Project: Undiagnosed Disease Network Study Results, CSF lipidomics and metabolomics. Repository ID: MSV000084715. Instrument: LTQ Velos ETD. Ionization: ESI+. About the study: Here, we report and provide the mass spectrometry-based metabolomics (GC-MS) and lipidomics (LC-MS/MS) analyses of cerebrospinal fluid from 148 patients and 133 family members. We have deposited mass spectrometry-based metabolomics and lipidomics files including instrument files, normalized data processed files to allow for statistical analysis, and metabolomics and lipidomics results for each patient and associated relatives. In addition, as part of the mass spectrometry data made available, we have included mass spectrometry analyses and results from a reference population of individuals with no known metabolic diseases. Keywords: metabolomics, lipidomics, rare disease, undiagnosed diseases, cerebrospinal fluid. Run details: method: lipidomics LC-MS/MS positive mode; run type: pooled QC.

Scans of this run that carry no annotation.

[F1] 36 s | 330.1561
strong (>30%): 313.1284 312.3748
medium (5-30%): 311.1736 295.1264 293.8715 285.1870 272.0447 270.2111 267.0320 256.1544 253.0879 207.1134 186.0305 169.1196

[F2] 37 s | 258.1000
strong (>30%): 258.1034 241.1513
medium (5-30%): 240.1312 223.1009 213.1613
weak (<5%): 239.2496 216.8828 216.0952 212.2681 204.9922 200.9098 199.0516 176.8463 170.1312

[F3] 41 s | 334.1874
strong (>30%): 317.0990 171.0223 113.0406 101.0572 97.0591
medium (5-30%): 316.2004 299.1610 169.0560 167.0918 155.0965 149.0738 123.1632 115.0467 109.0968

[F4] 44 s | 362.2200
strong (>30%): 345.2860
medium (5-30%): 344.1637 327.1083 319.1845 302.3162 299.0889 255.1982 232.1140 157.0811 123.0988 113.1226 101.0639 99.0962
weak (<5%): 317.2562

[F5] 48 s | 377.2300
strong (>30%): 359.1602 317.1376
medium (5-30%): 360.1788 342.2197 341.1621 335.3067 333.1692 319.1800 315.1310 303.2863 288.7723 275.0751 253.1949 243.9795

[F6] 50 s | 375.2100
strong (>30%): 357.1591
medium (5-30%): 358.2584 340.2971 339.2738 331.1094 329.2688 319.0996 317.2023 315.0889 313.2317 289.9067 255.1657 217.2429 123.1581

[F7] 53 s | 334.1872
strong (>30%): 317.1831 316.0493 171.0939 113.0525 101.0823 97.0842
medium (5-30%): 299.1281 169.1163 167.1120 157.1249 149.1887 115.0638 109.1289 99.0974

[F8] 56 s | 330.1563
strong (>30%): 330.1527 313.1848
medium (5-30%): 312.0882 295.1662 186.0837
weak (<5%): 285.2083 272.0232 271.0484 270.1422 269.0965 253.1684 207.1755 169.1718 167.0296

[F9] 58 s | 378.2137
strong (>30%): 361.1992 360.1898
medium (5-30%): 343.0893 319.0966 318.2274 300.1601 248.1792 197.1973 157.1473 151.1276 142.0712 141.1498 123.0493 85.1119

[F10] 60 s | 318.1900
strong (>30%): 301.0927 157.0216
medium (5-30%): 300.1447 283.2003 243.0650 233.0442 169.0560 143.1520 115.1104 113.0082 109.1196 99.0347 97.1039
weak (<5%): 127.1013

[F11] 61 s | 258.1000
strong (>30%): 241.1282
medium (5-30%): 240.1826 223.1008
weak (<5%): 241.8451 230.2100 222.2398 213.0891 199.0839 198.1701 197.2000 186.1057 184.2312 183.1862 174.1447

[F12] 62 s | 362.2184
strong (>30%): 345.1950
medium (5-30%): 362.2193 344.1584 327.1497 317.1070 304.0382 303.0898 302.1819 285.0581 157.1708 123.1563 111.0996 101.0558 99.0712

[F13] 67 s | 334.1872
strong (>30%): 317.1242 316.3150 171.0724 115.1300 101.0339
medium (5-30%): 299.1164 257.1884 169.1440 167.0859 149.1246 123.1271 113.1466 109.1354 99.1228

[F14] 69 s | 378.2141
strong (>30%): 360.1912 360.1119 229.9290 223.2404 192.1255 172.0270 167.8721 162.0428 131.0712 123.0807 115.0753 101.0597 99.0442 97.0648

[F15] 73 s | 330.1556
strong (>30%): 313.1193
medium (5-30%): 312.0864 311.3286 295.1687 286.0792 284.3300 272.0848 271.0223 270.1024 267.0989 253.1221 207.1418 186.0402 169.1534

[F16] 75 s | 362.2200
strong (>30%): 345.1488
medium (5-30%): 362.2182 344.1623 327.2431 303.1495 302.1042 113.1027 101.0904 99.0566 97.1171
weak (<5%): 326.3336 285.1245 232.1436 115.1212

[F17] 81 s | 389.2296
strong (>30%): 389.2267 372.2114 371.1554 329.1212
medium (5-30%): 354.1975 353.3055 345.0865 331.0046 327.2062 301.1366 290.9616 277.1510 269.2098 183.0477

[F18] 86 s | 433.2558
strong (>30%): 416.3207 415.2184 373.1388
medium (5-30%): 397.0788 389.2496 387.2764 370.4150 345.1357 335.0850 323.0915 320.7676 313.2479 275.1273 210.9653

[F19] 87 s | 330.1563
strong (>30%): 330.1544 313.2208
medium (5-30%): 312.1652 253.1989
weak (<5%): 295.1816 286.9563 272.1337 271.2190 270.1625 267.2117 249.0363 207.1728 186.1826 169.0922

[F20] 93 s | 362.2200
strong (>30%): 345.1358
medium (5-30%): 344.2906 327.2211 317.1265 305.1595 302.3449 299.0015 285.2677 141.1354 123.1425 113.0650 111.1254 101.1180 99.0807

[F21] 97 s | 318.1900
strong (>30%): 301.1115 156.9943
medium (5-30%): 300.1278 283.1897 243.0677 183.1203 169.0795 115.0482 113.0488 99.1224 97.1351
weak (<5%): 123.0923 101.1135 95.0547

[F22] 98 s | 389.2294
strong (>30%): 389.2297 372.2370 371.1919 329.0346
medium (5-30%): 354.2455 353.2127 345.1041 331.2191 327.0523 311.3530 304.9795 291.1757 269.1115 227.0015

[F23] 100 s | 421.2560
strong (>30%): 403.2139 360.9838
medium (5-30%): 404.1291 386.1628 385.1239 377.1589 363.1980 339.0482 336.9582 335.9498 333.3906 301.1754 267.2464 233.0114

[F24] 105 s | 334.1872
strong (>30%): 317.1205 171.1098 169.0703 149.0749 101.1260 97.0489
medium (5-30%): 316.2822 167.1044 157.1193 123.0217 115.0892 111.1291 109.0651 99.1110

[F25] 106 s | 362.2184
strong (>30%): 345.1551 344.2175
medium (5-30%): 327.2193 319.1749 317.2407 302.1148 295.2949 285.1463 277.0741 157.0405 115.1526 113.0441 101.1137 99.0661

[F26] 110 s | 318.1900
strong (>30%): 301.1162
medium (5-30%): 300.2675 283.1883 258.1068 169.0407 157.0177 109.0297 99.0529 97.0152
weak (<5%): 255.1609 243.2074 165.0607 113.0692 101.0403

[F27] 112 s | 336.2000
strong (>30%): 319.1252 318.2190
medium (5-30%): 301.1445 300.2516 292.0522 277.1460 276.0387 213.2172 173.1658 131.1091 123.1368 115.0380 111.0522 97.0739

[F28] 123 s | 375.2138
strong (>30%): 358.1749 357.1731 319.1803 317.2175 315.1451 270.2033
medium (5-30%): 343.2420 340.2090 339.1740 331.1284 299.3573 287.2243 247.1294 237.2565

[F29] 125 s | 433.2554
strong (>30%): 416.2403 415.1669
medium (5-30%): 398.3172 397.4470 388.9666 387.2436 375.1284 373.0291 345.1146 323.0017 320.9052 289.1934 141.1870 127.1337

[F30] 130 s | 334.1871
strong (>30%): 325.1193 317.0465 316.0968 171.1159 169.0619 113.0958 101.0586 97.1317
medium (5-30%): 325.8007 149.0001 123.0266 115.0998 109.0491 99.0938

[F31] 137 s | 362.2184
strong (>30%): 345.1077 344.1669 221.1313 102.0967
medium (5-30%): 354.2922 343.3753 330.1005 327.1523 326.3150 317.1633 302.1342 243.0517 199.1924 99.0649

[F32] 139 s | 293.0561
strong (>30%): 275.0060 260.9697 215.0533 197.0531
medium (5-30%): 243.0002
weak (<5%): 275.7950 228.9914

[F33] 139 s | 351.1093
strong (>30%): 333.2706 332.3863 293.0737 211.1789 210.1247
medium (5-30%): 331.3565 308.1924 305.3082 304.3407 303.3507 218.1895 192.1693 171.1544 163.0739

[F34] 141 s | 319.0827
strong (>30%): 302.1994 301.2953 300.0991
medium (5-30%): 299.2021 287.2691 283.0531 276.2731 273.2365 272.2017 271.2684 259.2318 221.0646 162.0693 133.1305

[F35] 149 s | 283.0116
strong (>30%): 177.1958 133.0089 89.0002
medium (5-30%): 265.1648 239.2063 225.2318 223.1662 220.9508 195.0711
weak (<5%): 266.0646 251.2155 227.1316 207.2606 125.0617

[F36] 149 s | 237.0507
strong (>30%): 205.0168
medium (5-30%): 219.0576 218.2059 209.1331 177.1123 172.9839 119.0566
weak (<5%): 195.1913 194.0837 191.1897 179.1869 163.1514 151.9833 123.1087

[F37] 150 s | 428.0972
strong (>30%): 315.0392
medium (5-30%): 411.1566 369.2346 368.2110 346.0396 255.1088
weak (<5%): 420.1580 410.2429 393.2119 367.3023 340.1602 295.1568 181.0700 166.0340

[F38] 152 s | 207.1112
strong (>30%): 189.1229 164.9946 143.0637 133.0811
medium (5-30%): 193.1151 190.1643 188.2252 176.1783 175.1327 149.1659 145.0002 137.0875 131.0634 121.1649

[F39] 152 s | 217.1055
strong (>30%): 199.1499 173.0335 155.1245 153.1323
medium (5-30%): 185.0934 181.0131 175.1295 158.0927 157.1937 154.1712 143.0570 129.0251 127.1043 121.0342

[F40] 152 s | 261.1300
strong (>30%): 228.9988 183.0703
weak (<5%): 243.1718 233.0386 225.1794 197.1118 165.1257 114.1209

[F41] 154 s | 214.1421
strong (>30%): 214.1410 151.1722
medium (5-30%): 196.1358 186.2260 158.0919 150.1887
weak (<5%): 185.0722 182.2002 176.8791 171.2123 156.1320 153.1041 134.0320 131.0188

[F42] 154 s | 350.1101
strong (>30%): 236.9960 210.0855
medium (5-30%): 332.3757 331.3063 209.1177 173.1365 163.2045 136.0499
weak (<5%): 330.3610 318.1521 211.1529 192.0921 177.1423 174.1558

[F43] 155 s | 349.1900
strong (>30%): 331.2592 317.2574 210.0870 209.1407 173.0892
medium (5-30%): 330.3029 303.2687 289.0681 267.1182 247.1064 235.1947 191.1649 177.0433 141.0170

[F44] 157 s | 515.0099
strong (>30%): 268.9997 186.9962 104.9926

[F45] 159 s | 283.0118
strong (>30%): 265.2745 177.0786 133.0813 89.1007
medium (5-30%): 266.2558 239.2011 223.1844 209.1905 208.2031 201.0318 195.0423 179.0930
weak (<5%): 251.2683 150.1748

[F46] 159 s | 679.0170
strong (>30%): 268.9995 186.9961
medium (5-30%): 104.9925
weak (<5%): 351.0032

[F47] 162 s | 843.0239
strong (>30%): 760.9484 679.0052
medium (5-30%): 596.9466 514.9794
weak (<5%): 677.8089

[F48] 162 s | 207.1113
strong (>30%): 189.2160 179.1290 165.2005 164.1487 161.1482 151.0812
medium (5-30%): 190.0537 175.0804 171.0784 143.1205 133.0551 131.0802 120.9252 83.1145

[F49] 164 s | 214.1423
strong (>30%): 196.1342 151.1353 150.1542
medium (5-30%): 197.0515 195.0506 186.0455 185.0790 168.1086 154.1546 149.1643 146.0177 143.1632 129.0161 89.1149

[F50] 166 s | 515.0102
strong (>30%): 268.9997 186.9962 104.9926

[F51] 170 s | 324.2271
strong (>30%): 249.1753
weak (<5%): 306.2484 292.2675 264.1956

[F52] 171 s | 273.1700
strong (>30%): 255.2218 133.0916
medium (5-30%): 256.1569 245.1870 227.2401 213.1088 209.0837 198.0132 191.1585
weak (<5%): 254.2899 241.1689 231.1344 215.0344 114.0483

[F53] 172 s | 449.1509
strong (>30%): 393.0880 337.0251
medium (5-30%): 449.1473 260.9933
weak (<5%): 147.1172 128.9539

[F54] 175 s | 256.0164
strong (>30%): 239.1251 238.1331
medium (5-30%): 237.2243 228.1768 224.1574 221.2351 220.2037 210.2254 199.0989 196.1660 183.1275 168.1209 159.1569 140.0532

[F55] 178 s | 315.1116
strong (>30%): 297.1408 283.1231 269.2238 255.1359 187.1786
medium (5-30%): 298.0626 287.2160 279.0642 273.2143 271.2368 245.1676 216.9457 209.1123 165.0058

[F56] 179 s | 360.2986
strong (>30%): 270.1969
medium (5-30%): 343.1679 342.2220 328.2453 325.2059
weak (<5%): 317.1821 315.2258 302.2657 301.1142 300.2391 290.1869 283.3550 269.2601 172.1532

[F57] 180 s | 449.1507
strong (>30%): 393.0879 337.0250
medium (5-30%): 449.1492 260.9933
weak (<5%): 147.1173

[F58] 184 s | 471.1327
strong (>30%): 453.2352
medium (5-30%): 454.2225 452.5258 439.2224 435.0953 411.2197 383.2357 381.2052 366.3257 365.3279 341.1300 339.1767 267.1027 209.0443

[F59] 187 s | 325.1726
strong (>30%): 307.1595 280.0998 262.1036
medium (5-30%): 306.1311 289.2487 279.3191 267.0807 265.0414 237.0759 109.0460
weak (<5%): 293.2682 209.1328 193.1250 123.0560

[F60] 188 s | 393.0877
strong (>30%): 393.0874 337.0250
medium (5-30%): 163.0160
weak (<5%): 344.1372 260.9930 239.0478 175.0161 156.1387 151.0159

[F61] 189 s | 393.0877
strong (>30%): 337.0185
medium (5-30%): 375.1617 332.9544
weak (<5%): 376.1701 374.3208 361.1302 357.1835 347.2806 344.1548 335.1980 331.2983 317.1474 305.2065 156.1122

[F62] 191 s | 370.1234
strong (>30%): 338.0582 322.1285 311.2383
medium (5-30%): 353.2280 352.1921 312.2420 294.0034 156.1184
weak (<5%): 337.4141 310.2111 202.0154 167.1151 157.1046 149.9274

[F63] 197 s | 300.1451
strong (>30%): 283.1599 282.1205
medium (5-30%): 272.2515 269.2954 268.3105 257.2958 255.2602 254.2292 242.2243 241.2171 237.2781 172.1929 123.0666 86.1090

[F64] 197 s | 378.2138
strong (>30%): 360.2196 360.1134 279.0457 172.8597 151.1730 141.0921 131.0695 121.1004 113.0599 109.1018 99.0445 97.0646 93.0705 90.9422

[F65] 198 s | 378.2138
strong (>30%): 361.1961 360.2305 346.2933 343.2262 318.2160 301.2750 99.0884
medium (5-30%): 336.1932 320.3318 315.3168 248.2347 115.0464 113.0705 111.0089

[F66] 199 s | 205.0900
strong (>30%): 187.1985 177.1380 163.1696 149.0686 145.1519
medium (5-30%): 164.1492 159.2035 147.1700 144.1244 135.1312 133.1603 121.0612 119.0634 109.1156

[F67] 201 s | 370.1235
strong (>30%): 338.0664 322.1361
medium (5-30%): 353.2189 352.2126 294.1479 289.2343 156.1554
weak (<5%): 335.2957 323.3196 309.0859 202.1679 167.1727 157.0946 150.0259

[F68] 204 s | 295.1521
strong (>30%): 277.1666 162.0024
weak (<5%): 263.1998 259.2076 253.0661 249.2119 237.1743 235.1981 207.1060 181.1063 179.1315 169.0678 137.0537 123.0803

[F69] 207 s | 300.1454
strong (>30%): 283.1231 282.1853
medium (5-30%): 281.2215 272.2506 269.2599 268.2496 264.1492 254.1559 240.2483 237.1663 225.2689 214.8196 212.1297
weak (<5%): 200.1130

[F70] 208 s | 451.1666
strong (>30%): 433.1546 395.0885 387.1782
weak (<5%): 434.0563 419.2711 393.0048 391.2087 377.1034 331.1287

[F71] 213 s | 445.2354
strong (>30%): 428.2711 427.2365
medium (5-30%): 436.7509 429.1274 413.3004 409.2686 387.1974 385.2762 271.2656
weak (<5%): 399.3962 357.1676 341.2390 269.2664 267.3043

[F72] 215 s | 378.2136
strong (>30%): 206.1550 165.0718 146.1118 117.0104
medium (5-30%): 360.1642 360.1332 346.3509 322.0331 280.0562 251.1632 147.0211 123.0801 101.0608 99.0443

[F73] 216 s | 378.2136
strong (>30%): 361.1736 360.2859 346.3306
medium (5-30%): 343.2229 340.2313 332.3111 320.1109 319.1654 318.2926 123.1425 111.1214 99.0549 97.1028 95.1216

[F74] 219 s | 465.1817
strong (>30%): 433.1133 409.1018 387.1446
weak (<5%): 465.1782 447.2525 408.1760 387.8233 377.0402 369.1592 331.1014

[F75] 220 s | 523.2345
strong (>30%): 505.3736 465.1718 463.2263
medium (5-30%): 506.2585 504.7304 491.2549 487.3416 479.1881 449.2197 435.2827 425.2119 423.2662 407.2032
weak (<5%): 503.8600

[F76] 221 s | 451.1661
strong (>30%): 433.1939 395.0921 387.1932
weak (<5%): 434.1958 432.4937 393.1129 391.2265 377.1080 339.1151 331.1448

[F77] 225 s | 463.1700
strong (>30%): 463.1706 407.1035
medium (5-30%): 351.0405 275.0090
weak (<5%): 177.0316 147.1176

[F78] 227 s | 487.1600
strong (>30%): 482.1480 469.2772 439.9887 431.1920
medium (5-30%): 470.2839 468.3641 452.0930 451.0555 429.2022 427.1956 407.3098 405.3742 397.2820 393.2933

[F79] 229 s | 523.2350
strong (>30%): 465.1495
medium (5-30%): 514.9219 505.2193 504.3115 479.1814 463.1894 448.9954
weak (<5%): 517.1973 506.2764 473.7046 435.4824 409.3572 393.2756 365.2046

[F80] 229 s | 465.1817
strong (>30%): 433.0812 409.1222 387.1487
weak (<5%): 447.2021 408.2564 377.0505 331.0926

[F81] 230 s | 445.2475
strong (>30%): 445.2472 316.1841 271.2082 165.0922
medium (5-30%): 428.1368 423.8349 341.0198 340.1164 237.1475 184.1163 181.0842 149.0443 141.1095 133.0866

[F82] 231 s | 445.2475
strong (>30%): 428.3622 427.3318
medium (5-30%): 436.9344 429.1478 426.6620 413.1827 409.3252 399.3660 387.2983 385.2294 357.0406 313.1771 271.2711
weak (<5%): 401.1801

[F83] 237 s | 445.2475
strong (>30%): 428.3116 427.3517
medium (5-30%): 429.1477 385.0753
weak (<5%): 436.8728 409.2208 382.3439 369.1830 363.1256 359.3959 329.2975 313.3405 281.1838 269.2601

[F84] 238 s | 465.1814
strong (>30%): 433.1532 409.1125 387.1895
weak (<5%): 408.4061 377.1025 369.2887 331.1367

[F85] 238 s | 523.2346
strong (>30%): 523.2278 465.1837
medium (5-30%): 506.1903 505.3852 504.7750 463.2065 435.1974
weak (<5%): 487.3618 479.2596 465.9822 461.2547 443.2156 403.3269 335.2326

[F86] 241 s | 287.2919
strong (>30%): 287.2889 147.0969
medium (5-30%): 128.0996 104.1000
weak (<5%): 269.1841 259.2578 245.2303 241.2075 229.1880 227.2038 202.0901 201.1719 148.0375 142.1638

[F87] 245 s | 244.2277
strong (>30%): 227.2020 226.2471 100.1008
medium (5-30%): 167.1707 104.0670 87.1008
weak (<5%): 212.2224 184.1668 176.1366 169.0786 156.0992 86.0871

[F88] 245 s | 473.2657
strong (>30%): 467.3858 425.3314
medium (5-30%): 455.3759 454.6963 427.2144 415.1765 413.1559 409.2276
weak (<5%): 468.1500 464.8623 461.9255 456.2658 437.2688 428.4823

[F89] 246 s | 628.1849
strong (>30%): 611.1597 555.0969
medium (5-30%): 423.0026
weak (<5%): 499.0340

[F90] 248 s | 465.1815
strong (>30%): 433.1023 409.1071 387.1449
weak (<5%): 433.7635 408.1768 387.7471 377.1225 369.1272 331.1100

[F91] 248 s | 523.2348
strong (>30%): 465.2000
medium (5-30%): 505.8189 463.1537
weak (<5%): 506.4757 479.3759 461.8069 460.2289 435.0467 425.2398 403.3365 295.1666 293.2175 283.2885 209.2134
